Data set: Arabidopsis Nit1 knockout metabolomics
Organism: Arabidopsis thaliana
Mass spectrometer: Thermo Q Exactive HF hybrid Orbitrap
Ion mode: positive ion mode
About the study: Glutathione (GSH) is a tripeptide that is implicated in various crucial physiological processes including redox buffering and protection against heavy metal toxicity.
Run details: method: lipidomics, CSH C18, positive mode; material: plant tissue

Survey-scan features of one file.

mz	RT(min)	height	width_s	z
674.4402	1.21	1.3e6	4	1
247.2270	1.23	6.7e5	3	1
488.2752	1.25	3.6e6	3	1
418.3530	1.25	3.4e6	3	1
390.3217	1.25	2.3e6	4	1
355.2846	1.25	2.2e6	5	1
373.2951	1.25	1.7e6	4	1
510.2572	1.25	1.4e6	3	1
411.2512	1.25	6.1e5	3	1
502.3167	1.31	1.5e6	3	1
485.2901	1.31	8.3e5	3	1
530.3482	1.32	1.0e6	3	1
1045.3276	1.33	3.1e6	5	2
1045.0770	1.33	2.3e6	4	2
1044.8266	1.33	1.0e6	5	-
690.4350	1.33	5.4e5	3	1
146.0636	1.33	5.3e5	36	-
496.3403	1.38	2.9e6	3	1
131.1293	1.38	4.9e5	18	-
395.2772	1.41	3.1e6	3	1
409.2741	1.41	1.1e6	4	1
355.2846	1.41	5.8e5	3	1
390.3218	1.42	1.3e6	3	1
418.3531	1.42	9.2e5	3	1
478.3224	1.42	6.5e5	2	1
454.2934	1.42	6.1e5	3	1
373.2953	1.42	6.0e5	3	1
149.0235	1.43	3.6e6	5	-
332.3315	1.46	2.1e6	3	1
305.2478	1.48	8.8e5	7	-
349.2528	1.48	5.2e5	3	-
367.2635	1.49	2.0e6	3	1
149.0235	1.49	3.9e6	2	-
214.1020	1.49	1.0e6	84	-
300.2900	1.50	5.4e5	3	1
375.3221	1.51	8.4e5	2	1
228.2325	1.52	1.7e6	3	1
403.2330	1.52	8.0e5	2	1
261.2427	1.52	5.4e5	3	-
293.2477	1.55	1.2e6	3	1
